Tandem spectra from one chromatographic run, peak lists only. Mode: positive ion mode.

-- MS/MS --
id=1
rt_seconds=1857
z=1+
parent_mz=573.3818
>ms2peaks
287.3142:1.00
102.1278:0.94
286.3113:0.82
461.3463:0.70
419.3389:0.51
515.4443:0.38
132.0434:0.37
568.6647:0.36
179.1505:0.35
469.5676:0.35
109.1016:0.34
551.8088:0.34
143.9517:0.33
125.9026:0.32
167.0496:0.32
164.7939:0.31
465.6629:0.31
149.1662:0.29
499.2815:0.28
149.0218:0.26
249.0921:0.26

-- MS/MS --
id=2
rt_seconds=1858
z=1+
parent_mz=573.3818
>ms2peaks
555.4337:1.00
515.5505:0.19
554.7567:0.11
461.4139:0.11
556.4714:0.11
286.3407:0.10
513.2898:0.07
517.4404:0.05
564.3646:0.05
499.3642:0.04
529.5516:0.04
419.4225:0.04
537.5821:0.04
425.2016:0.04
565.0093:0.03

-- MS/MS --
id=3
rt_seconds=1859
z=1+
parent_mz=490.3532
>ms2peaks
378.1912:1.00
377.1880:0.39
321.1249:0.20
434.2541:0.19
322.1284:0.19
234.1578:0.16
233.1547:0.13
206.1622:0.12
252.1683:0.10
235.1607:0.10
253.1699:0.08
287.1666:0.06
251.1651:0.06
109.1008:0.06
205.1608:0.05
123.0811:0.05
309.2799:0.05
164.1514:0.05
191.1069:0.04
149.1326:0.04
433.2449:0.04
178.0971:0.04

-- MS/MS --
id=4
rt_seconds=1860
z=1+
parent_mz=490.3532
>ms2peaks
473.3468:1.00
434.2440:0.37
433.2294:0.08
455.2725:0.06
329.1894:0.04

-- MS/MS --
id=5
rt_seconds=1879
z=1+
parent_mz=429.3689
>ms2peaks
317.0854:1.00
341.0188:0.12
204.9606:0.10
359.0283:0.10
149.0595:0.09
149.0445:0.05
318.0906:0.05
123.1162:0.04
109.1014:0.04
163.1478:0.04
95.0856:0.03
345.2101:0.03

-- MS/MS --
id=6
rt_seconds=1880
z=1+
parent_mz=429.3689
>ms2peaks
411.2942:1.00
317.0486:0.71
412.3112:0.30
341.0093:0.28
373.2815:0.25
345.2685:0.11
233.1662:0.09
327.3002:0.09
397.3504:0.09
205.1461:0.09
307.3789:0.08
243.1334:0.08
303.1906:0.07
369.2967:0.07
401.2694:0.07
223.2574:0.06
149.1010:0.06
383.3436:0.06
318.1105:0.06
359.1524:0.06
135.1552:0.06
209.0625:0.06

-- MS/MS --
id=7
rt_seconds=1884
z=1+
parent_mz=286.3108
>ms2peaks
268.3171:1.00
269.2578:0.38
226.1730:0.06
187.1658:0.05
208.1063:0.04
251.2250:0.03
244.2177:0.03

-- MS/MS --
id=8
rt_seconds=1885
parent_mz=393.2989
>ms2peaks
375.4224:1.00
335.3844:0.61
376.2860:0.51
281.2259:0.45
149.1219:0.15
151.1252:0.14
123.1162:0.13
357.4077:0.12
280.1982:0.11
150.0409:0.09
337.3824:0.09
137.0996:0.07
169.0949:0.06
191.1663:0.06
155.1565:0.06
267.2942:0.05
347.2913:0.05
207.2203:0.05
168.0793:0.04
167.0324:0.04
263.2346:0.04
277.2775:0.03

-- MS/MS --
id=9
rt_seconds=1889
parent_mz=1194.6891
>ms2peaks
1177.6638:1.00
909.6033:0.77
877.8176:0.68
343.2199:0.43
993.0208:0.38
931.5510:0.32
934.4882:0.30
309.1749:0.25
1040.7268:0.22
1142.0648:0.21
593.2784:0.21
1091.1293:0.20
795.7033:0.19
1100.7350:0.19
645.7206:0.19
1158.8926:0.19
1109.6635:0.19
1026.7559:0.19
821.0399:0.18
950.7804:0.18
557.5429:0.18
836.7326:0.17

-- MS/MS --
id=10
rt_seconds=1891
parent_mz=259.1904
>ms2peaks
147.0789:1.00
241.0991:0.49
129.0399:0.29
242.1692:0.13
203.2435:0.08
213.1873:0.05
111.0957:0.04
135.1494:0.04
171.1339:0.03

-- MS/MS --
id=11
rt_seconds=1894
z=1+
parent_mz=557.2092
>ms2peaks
540.0377:1.00
183.1588:0.17
340.0397:0.15
501.4895:0.10
538.7185:0.08
548.8795:0.05
521.3555:0.04
371.2782:0.04
497.3113:0.03

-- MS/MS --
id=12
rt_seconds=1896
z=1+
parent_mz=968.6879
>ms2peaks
227.2142:1.00
594.2297:0.17
951.8115:0.11
612.2629:0.05
950.9758:0.04
487.4044:0.04
255.3108:0.03

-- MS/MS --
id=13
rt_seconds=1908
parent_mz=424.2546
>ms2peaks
406.3525:1.00
407.3841:0.34
378.3786:0.23
409.3058:0.12
388.4234:0.09
369.3184:0.08
368.3470:0.07
364.3567:0.07
365.2747:0.05
137.1291:0.05
376.2858:0.04
297.1581:0.04
382.3280:0.04
298.2112:0.04
350.3515:0.03
340.3593:0.03
377.4584:0.03
396.4372:0.03

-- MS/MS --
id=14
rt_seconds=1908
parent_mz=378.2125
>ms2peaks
322.1288:1.00
321.1269:0.28
360.3228:0.23
266.0664:0.21
265.1424:0.18
99.0431:0.16
265.0660:0.13
140.9329:0.11
293.8008:0.11
127.0796:0.10
127.0828:0.10

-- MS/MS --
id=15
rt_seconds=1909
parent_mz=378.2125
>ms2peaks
360.4205:1.00
361.3230:0.95
322.2128:0.81
248.2979:0.22
265.2874:0.21
333.3877:0.20
113.1160:0.19
209.2133:0.19
109.1129:0.19
321.2491:0.18
115.1141:0.18
280.3088:0.17
206.1098:0.15
318.2263:0.14
363.3723:0.14
266.2845:0.13
165.1434:0.13
362.4441:0.13
350.3880:0.11
343.3228:0.11
275.2052:0.10
153.2022:0.10

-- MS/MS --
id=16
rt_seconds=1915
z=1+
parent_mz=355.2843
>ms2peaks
337.3543:1.00
243.2218:0.77
299.2254:0.58
131.0105:0.37
327.3564:0.36
113.0779:0.22
233.2045:0.18
310.3688:0.17
267.2784:0.16
295.3353:0.14
319.3909:0.13
309.3715:0.13
338.2982:0.12
320.3260:0.10
281.2814:0.10
285.3557:0.09
245.3050:0.06
296.3218:0.04
191.1246:0.04
229.0808:0.04
225.2418:0.04
193.2465:0.04

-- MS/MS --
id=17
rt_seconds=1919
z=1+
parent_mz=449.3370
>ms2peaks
431.3849:1.00
391.4152:0.15
393.1948:0.12
389.3393:0.09
123.0949:0.07
432.3880:0.07
375.4447:0.07
421.3485:0.05
407.4534:0.04
193.2482:0.04
109.0282:0.03
165.1769:0.03

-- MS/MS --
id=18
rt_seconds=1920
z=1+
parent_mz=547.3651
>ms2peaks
530.5627:1.00
529.4885:0.39
491.4333:0.13
489.4580:0.09
528.4921:0.06
475.2918:0.06
487.4771:0.05
511.5909:0.03
515.4836:0.03

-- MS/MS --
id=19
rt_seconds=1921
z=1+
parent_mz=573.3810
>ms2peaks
555.3823:1.00
515.5317:0.13
556.4436:0.10
554.4203:0.07
513.4973:0.06
287.3516:0.06
538.5056:0.05
461.4994:0.05
517.4290:0.05
286.3456:0.05
499.3943:0.05
527.4962:0.04
537.7598:0.04
487.1125:0.04
419.3768:0.04
526.6705:0.04
497.8433:0.03
514.8281:0.03
271.2398:0.03

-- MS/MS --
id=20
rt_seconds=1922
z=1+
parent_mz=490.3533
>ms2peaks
434.3228:1.00
473.4005:0.69
433.2542:0.19
472.5403:0.09
378.2456:0.08
377.2881:0.04
455.4305:0.04
329.2477:0.03

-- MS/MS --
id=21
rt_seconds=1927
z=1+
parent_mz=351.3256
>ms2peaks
137.1328:1.00
351.3236:0.94
123.1170:0.87
109.1012:0.83
183.1382:0.75
95.0854:0.64
333.3158:0.58
151.1484:0.47
97.1011:0.43
113.0597:0.37
165.1641:0.31
141.0913:0.30
179.1797:0.29
111.1169:0.28
179.1434:0.28
207.1746:0.27
165.1277:0.26
137.0963:0.23
221.1904:0.23
249.2218:0.22
315.3053:0.21
193.1591:0.19

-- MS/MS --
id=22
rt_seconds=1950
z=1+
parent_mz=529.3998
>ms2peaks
417.2191:1.00
473.2816:0.86
267.1146:0.16
361.1563:0.10
211.0523:0.08

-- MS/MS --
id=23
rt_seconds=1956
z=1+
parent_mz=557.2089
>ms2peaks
540.0331:1.00
501.3101:0.56
183.2094:0.13
339.9829:0.12
538.4134:0.05
270.2985:0.04
445.3056:0.04
500.5228:0.03
548.8406:0.03

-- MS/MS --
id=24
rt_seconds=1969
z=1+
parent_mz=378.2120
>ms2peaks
360.3719:1.00
109.1300:0.38
361.4046:0.28
99.0965:0.25
115.1435:0.20
123.1302:0.17
343.2230:0.14
320.3531:0.13
111.1391:0.12
342.3328:0.11
359.3342:0.11
292.3602:0.10
126.0193:0.10
197.2121:0.09
210.0101:0.08
293.2224:0.08
336.4039:0.08
294.1637:0.08
157.1549:0.08
220.2197:0.08
234.2298:0.07
139.1617:0.07

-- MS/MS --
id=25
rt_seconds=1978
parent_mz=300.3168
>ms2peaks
282.3272:1.00
283.3236:0.73
240.2072:0.53
199.2010:0.19
258.2961:0.16
215.1391:0.10
244.2017:0.10
227.2454:0.10
155.0479:0.07
242.1812:0.07
224.2000:0.07
263.7870:0.07
167.9753:0.05
114.0369:0.05

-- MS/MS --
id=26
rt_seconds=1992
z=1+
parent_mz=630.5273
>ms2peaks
630.5304:1.00
518.4055:0.39
476.4073:0.18
475.3997:0.09
363.2744:0.06
364.2820:0.04
431.3368:0.03
558.4863:0.03
501.4139:0.03
389.2895:0.02
432.3405:0.02
517.3981:0.02
95.0854:0.02
140.1073:0.02
615.5054:0.01

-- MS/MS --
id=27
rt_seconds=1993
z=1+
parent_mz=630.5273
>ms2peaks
518.4392:1.00
519.3812:0.13
476.4052:0.12
342.3715:0.08
475.4763:0.07
341.3059:0.07
517.4543:0.07
613.4383:0.05
612.4232:0.05
363.2456:0.03

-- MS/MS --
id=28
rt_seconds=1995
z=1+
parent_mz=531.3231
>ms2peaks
475.2813:1.00
419.2186:0.10
513.4721:0.08

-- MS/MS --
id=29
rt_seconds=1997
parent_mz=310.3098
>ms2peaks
240.2624:1.00
226.2069:0.74
212.1903:0.65
198.1918:0.47
184.1884:0.26
170.1866:0.23
275.3026:0.21
292.2660:0.19
268.3145:0.14
156.1200:0.12
97.1255:0.10
142.0928:0.06
251.2993:0.04

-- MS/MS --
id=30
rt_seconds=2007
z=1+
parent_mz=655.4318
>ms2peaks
638.3279:1.00
637.6166:0.41
597.6177:0.25
355.4283:0.12
371.3420:0.10
599.3737:0.10
529.4758:0.09
619.5530:0.06
367.4258:0.06
267.2079:0.05
595.5419:0.05
555.3949:0.05
281.2411:0.05
520.4974:0.04
499.4435:0.04
509.1273:0.04
581.4910:0.04
487.5934:0.04
325.3751:0.04
554.0975:0.04
543.3033:0.03
353.2253:0.03

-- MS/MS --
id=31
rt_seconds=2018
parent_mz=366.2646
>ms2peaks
348.3488:1.00
320.3607:0.27
310.3879:0.23
282.2726:0.23
226.1891:0.20
254.2656:0.19
349.3448:0.17
240.2558:0.15
198.1988:0.13
184.2368:0.12
212.2565:0.12
330.3267:0.11
334.3042:0.09
295.7253:0.08
292.3289:0.08
321.3886:0.07
97.1247:0.07
123.1665:0.06
309.3502:0.06
338.4178:0.05
331.3828:0.05
169.2134:0.05

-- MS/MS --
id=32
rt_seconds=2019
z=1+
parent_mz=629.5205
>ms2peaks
629.5234:1.00
517.3978:0.40
431.3371:0.21
543.4622:0.08
475.4002:0.07
487.3996:0.03
461.3353:0.03
614.5004:0.02
363.2746:0.02
341.3059:0.02

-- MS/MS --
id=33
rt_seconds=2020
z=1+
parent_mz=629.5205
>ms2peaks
517.4020:1.00
431.3779:0.21
543.4979:0.16
341.3335:0.08
487.4105:0.07
461.3238:0.05
475.4227:0.05
364.2787:0.04

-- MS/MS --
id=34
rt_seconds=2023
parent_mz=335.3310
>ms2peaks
335.3356:1.00
123.1170:0.16
109.1012:0.15
95.0854:0.10
111.1168:0.10
167.1434:0.10
191.1795:0.09
317.3215:0.08
97.1010:0.08
137.1330:0.07
107.0853:0.06
125.0964:0.06
149.1328:0.06
121.1009:0.06
151.1484:0.05
97.0644:0.05
139.1116:0.05
125.1325:0.04
181.1600:0.04
209.1891:0.04
165.1645:0.04
177.1649:0.03

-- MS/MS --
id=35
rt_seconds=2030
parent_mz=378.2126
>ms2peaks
360.3246:1.00
99.0440:0.83
359.1180:0.75
348.7350:0.70
214.1101:0.64
173.9864:0.63
120.9852:0.60
105.0774:0.58
243.8582:0.57
108.0501:0.53

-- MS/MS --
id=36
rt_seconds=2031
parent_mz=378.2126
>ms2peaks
360.2520:1.00
361.1825:0.87
99.0637:0.32
113.1282:0.31
248.1343:0.22
97.1178:0.20
115.1576:0.19
294.1254:0.16
318.2714:0.15
279.2069:0.13
336.3887:0.13
334.3013:0.12
137.1389:0.12
109.1131:0.12
222.1451:0.12
141.1213:0.10
142.1327:0.10
287.0552:0.10
281.0509:0.10
191.1715:0.10
315.2296:0.10
322.2947:0.10

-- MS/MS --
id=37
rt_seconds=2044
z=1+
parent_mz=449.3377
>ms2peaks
431.3850:1.00
123.0945:0.16
389.3719:0.12
375.3020:0.11
413.3810:0.11
391.3845:0.09
432.2449:0.08
151.1178:0.08
403.3495:0.07
393.4075:0.05
405.4664:0.05
193.1673:0.05
337.2725:0.05
95.1089:0.04
373.4541:0.04
361.2851:0.03
281.2492:0.03

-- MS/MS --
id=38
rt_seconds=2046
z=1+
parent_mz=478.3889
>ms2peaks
461.3256:1.00
460.4230:0.59
300.3300:0.54
391.3019:0.08
459.4172:0.05
422.3084:0.05
151.1360:0.05
178.9812:0.04
443.3270:0.04
423.4450:0.04
123.0398:0.04
446.4742:0.04
432.4118:0.04
433.3752:0.03

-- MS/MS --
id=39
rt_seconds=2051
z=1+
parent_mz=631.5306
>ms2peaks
631.5328:1.00
518.4036:0.19
519.4070:0.11
476.4053:0.08
432.3405:0.05
475.4006:0.04
477.4088:0.03
544.4667:0.02
517.3970:0.02
431.3372:0.02
433.3433:0.02
545.4680:0.02
364.2794:0.01
615.5068:0.01
558.4846:0.01
363.2741:0.01
616.5121:0.01
501.4125:0.01
462.3370:0.01
629.9789:0.01
488.4019:0.01

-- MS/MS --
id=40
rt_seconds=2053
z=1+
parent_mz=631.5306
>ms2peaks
518.4774:1.00
519.4236:0.51
517.4778:0.16
432.4006:0.13
544.5355:0.11
476.4825:0.10
475.4244:0.06
433.4207:0.05
431.3853:0.05
545.5156:0.05
488.4713:0.05
477.4454:0.03
462.3592:0.03

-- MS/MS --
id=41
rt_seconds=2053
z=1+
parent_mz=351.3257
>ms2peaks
137.1328:1.00
183.1383:0.90
123.1170:0.76
109.1013:0.70
351.3229:0.61
333.3156:0.59
95.0855:0.57
151.1485:0.39
97.1011:0.37
113.0598:0.37
111.1168:0.30
141.0913:0.29
165.1644:0.27
249.2219:0.26
165.1276:0.26
179.1799:0.24
207.1746:0.22
179.1434:0.21
221.1905:0.20
315.3053:0.18
137.0966:0.18
197.1544:0.17

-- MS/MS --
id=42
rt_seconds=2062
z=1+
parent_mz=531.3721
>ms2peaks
475.3018:1.00
513.3435:0.60
457.4013:0.07
419.3716:0.07
486.3682:0.06
489.3631:0.06
474.5027:0.06
514.4433:0.05
459.4330:0.03
471.5151:0.03

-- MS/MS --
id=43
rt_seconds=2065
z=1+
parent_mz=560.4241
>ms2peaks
543.4759:1.00
542.5356:0.99
473.1583:0.74
476.4981:0.24
514.7177:0.24
541.6033:0.23
515.3759:0.21
504.4707:0.20
448.3207:0.19
516.5012:0.15
503.4296:0.15
525.2905:0.14
475.3575:0.14
524.3231:0.13
399.3844:0.12
430.3385:0.11
137.0994:0.10
441.3695:0.10
417.3266:0.10
502.5666:0.10
364.9274:0.09
413.2479:0.09

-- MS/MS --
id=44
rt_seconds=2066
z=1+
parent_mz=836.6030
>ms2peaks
651.5587:1.00
227.1559:0.79
819.6276:0.13
818.7700:0.04
487.2833:0.04
777.6370:0.03

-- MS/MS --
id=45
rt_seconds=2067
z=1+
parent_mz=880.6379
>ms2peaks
227.1537:1.00
863.7342:0.12
793.5447:0.10
255.3050:0.06
227.7929:0.04
283.2711:0.04
487.3862:0.04
199.2046:0.03
862.5507:0.03

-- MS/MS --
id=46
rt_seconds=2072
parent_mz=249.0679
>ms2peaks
231.1252:1.00
123.1615:0.20
165.1841:0.17
203.1273:0.16
175.1996:0.15
189.2005:0.11
191.2264:0.11
149.1932:0.09
179.2303:0.06
133.0794:0.05
161.1805:0.05
137.0960:0.05
97.1352:0.05
56.9055:0.04
177.1257:0.04
136.1041:0.04
205.2170:0.04
121.0883:0.03
83.0973:0.03

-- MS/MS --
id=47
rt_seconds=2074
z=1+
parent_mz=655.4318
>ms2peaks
638.3190:1.00
543.4797:0.64
637.5739:0.54
599.3632:0.17
595.4601:0.16
529.4062:0.15
597.5817:0.13
371.3525:0.11
581.5144:0.09
267.2247:0.08
415.6551:0.06
281.2970:0.06
353.3832:0.06
181.2041:0.05
297.1104:0.05
533.2158:0.05
567.3677:0.05
620.4617:0.05
391.3391:0.05
596.3509:0.05
545.7391:0.05
253.2603:0.05

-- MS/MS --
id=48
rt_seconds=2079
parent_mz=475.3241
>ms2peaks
419.2656:1.00
418.2894:0.42
363.2062:0.10
362.1987:0.07
417.2705:0.05

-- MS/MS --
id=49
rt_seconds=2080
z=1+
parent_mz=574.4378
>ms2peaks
556.6192:1.00
557.4911:0.91
529.4724:0.68
516.5188:0.39
455.4496:0.37
539.4637:0.36
555.8796:0.30
515.4214:0.29
473.4326:0.28
461.4001:0.26
511.5585:0.25
514.4558:0.23
399.3511:0.23
546.6057:0.21
518.6302:0.18
528.4625:0.18
487.4059:0.17
517.2587:0.17
415.3039:0.16
255.1554:0.16
565.2685:0.15
227.0870:0.15

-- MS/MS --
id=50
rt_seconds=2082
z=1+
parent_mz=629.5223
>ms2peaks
629.5237:1.00
517.3980:0.41
431.3372:0.22
543.4623:0.08
475.4004:0.07
461.3356:0.03
487.4002:0.03
614.4995:0.02
363.2746:0.02

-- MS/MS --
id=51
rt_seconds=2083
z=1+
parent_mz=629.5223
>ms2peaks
517.4543:1.00
431.3463:0.23
543.5095:0.17
487.4276:0.09
461.3928:0.05
364.3020:0.04
475.4192:0.04

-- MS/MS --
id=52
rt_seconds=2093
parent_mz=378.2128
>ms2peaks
361.3116:1.00
360.3377:0.93
97.0643:0.85
142.9836:0.73
158.0626:0.73
152.1192:0.70
241.1357:0.69
272.9476:0.68
292.9353:0.68
241.1496:0.56

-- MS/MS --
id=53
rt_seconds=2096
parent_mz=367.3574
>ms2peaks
367.3522:1.00
109.1012:0.37
123.1169:0.31
95.0854:0.20
97.1010:0.20
111.1168:0.19
149.1328:0.18
137.1327:0.17
349.3479:0.14
151.1483:0.13
121.1010:0.11
163.1483:0.10
322.3106:0.09
125.0959:0.09
309.3148:0.08
191.1797:0.08
125.1324:0.07
129.0911:0.07
107.0855:0.07
135.1167:0.07
291.3055:0.07
197.0597:0.07

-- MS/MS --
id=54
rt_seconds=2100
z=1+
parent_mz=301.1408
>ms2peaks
283.2615:1.00
284.2173:0.47
245.2823:0.27
273.3370:0.27
241.2518:0.26
243.2690:0.22
257.1751:0.22
213.1500:0.22
197.1335:0.18
244.2780:0.17
177.1844:0.15
132.0965:0.14
199.2028:0.13
205.2492:0.12
255.0965:0.10
131.0702:0.10
238.0594:0.10
223.2249:0.09
181.0692:0.09
189.1271:0.08
265.1901:0.07
178.0279:0.07

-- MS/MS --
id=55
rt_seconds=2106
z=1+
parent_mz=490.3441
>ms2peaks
378.1902:1.00
377.1873:0.36
378.2984:0.28
434.2531:0.24
109.1009:0.16
394.0715:0.13
472.3902:0.11
336.3613:0.11
436.3642:0.09
139.1127:0.09
308.3710:0.09
185.1278:0.09
100.0170:0.09
198.8686:0.08

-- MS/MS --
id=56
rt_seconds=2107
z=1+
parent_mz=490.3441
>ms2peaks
473.3131:1.00
434.3702:0.49
472.4503:0.28
455.4212:0.25
378.3354:0.13
433.5240:0.13
329.1771:0.08
432.7333:0.08
377.0591:0.06
427.3495:0.05
151.1741:0.05
430.3592:0.05
445.2036:0.04
388.3859:0.03
462.5435:0.03

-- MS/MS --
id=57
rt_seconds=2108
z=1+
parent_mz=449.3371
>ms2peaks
431.4093:1.00
123.1444:0.13
432.3910:0.11
413.3947:0.08
389.4365:0.08
391.3848:0.08
151.1596:0.07
393.3384:0.05
337.3872:0.04
375.3491:0.04
361.3230:0.04
291.3647:0.04
405.2941:0.04
404.3967:0.03
181.2161:0.03
373.3128:0.03

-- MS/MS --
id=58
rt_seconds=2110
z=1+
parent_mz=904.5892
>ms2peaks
817.5850:1.00
887.7957:0.88
283.3105:0.69
227.2243:0.50
874.0684:0.38
818.6298:0.37
874.9237:0.35
644.6623:0.32
816.9273:0.31
853.5428:0.29
886.6641:0.26
819.7729:0.24
547.4015:0.23
852.5446:0.23
844.5110:0.21
255.2687:0.21
645.5439:0.20
806.7964:0.20
623.5725:0.19
655.5323:0.18
627.5788:0.18
286.9527:0.18

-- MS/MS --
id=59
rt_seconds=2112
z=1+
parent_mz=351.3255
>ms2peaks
137.1328:1.00
109.1013:0.99
123.1170:0.97
351.3207:0.85
95.0855:0.67
333.3158:0.65
183.1384:0.58
151.1487:0.50
97.1012:0.47
111.1169:0.44
165.1641:0.34
179.1800:0.33
165.1276:0.31
179.1436:0.26
113.0598:0.25
249.2219:0.24
207.1749:0.23
137.0963:0.23
221.1904:0.23
315.3054:0.22
141.0912:0.18
197.1543:0.17

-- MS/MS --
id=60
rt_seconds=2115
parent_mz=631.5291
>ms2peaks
518.4510:1.00
519.4239:0.60
517.4559:0.22
432.3689:0.18
544.5065:0.13
545.4911:0.09
431.3866:0.08
433.3800:0.07
476.4419:0.07
488.4544:0.07
462.3611:0.04
489.4588:0.04
477.4473:0.03
365.2883:0.03

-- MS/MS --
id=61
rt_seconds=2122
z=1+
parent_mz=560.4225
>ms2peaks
473.3462:1.00
542.5430:0.73
543.4883:0.48
504.4294:0.21
552.1397:0.17
503.5438:0.13
447.0926:0.12
502.4010:0.12
525.4436:0.11
541.5762:0.10
497.6592:0.09
417.4526:0.09
514.5118:0.08
517.3010:0.07
412.8960:0.07
442.4715:0.06
441.3674:0.06
475.2827:0.05
375.3194:0.05
485.4525:0.05
532.5590:0.04
283.1651:0.04

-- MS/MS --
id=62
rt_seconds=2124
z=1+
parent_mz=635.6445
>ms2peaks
523.2602:1.00
467.1976:0.30
579.3221:0.12
411.1438:0.07
184.0740:0.06
439.1703:0.04
125.0639:0.04
421.3679:0.04
633.0793:0.04
392.4120:0.04
508.7171:0.04
248.2082:0.03
90.0124:0.03

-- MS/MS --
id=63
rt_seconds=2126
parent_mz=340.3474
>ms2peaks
323.3502:1.00
305.3420:0.47
304.3535:0.08
303.3540:0.04

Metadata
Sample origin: Homo sapiens
MS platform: LTQ Orbitrap Velos
Study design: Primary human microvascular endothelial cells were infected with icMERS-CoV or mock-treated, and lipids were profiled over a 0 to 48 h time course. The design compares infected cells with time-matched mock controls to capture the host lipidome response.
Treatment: mock infection
Extract: MPLEx chloroform phase (lipids)
Material: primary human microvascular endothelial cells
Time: 0 h
Method: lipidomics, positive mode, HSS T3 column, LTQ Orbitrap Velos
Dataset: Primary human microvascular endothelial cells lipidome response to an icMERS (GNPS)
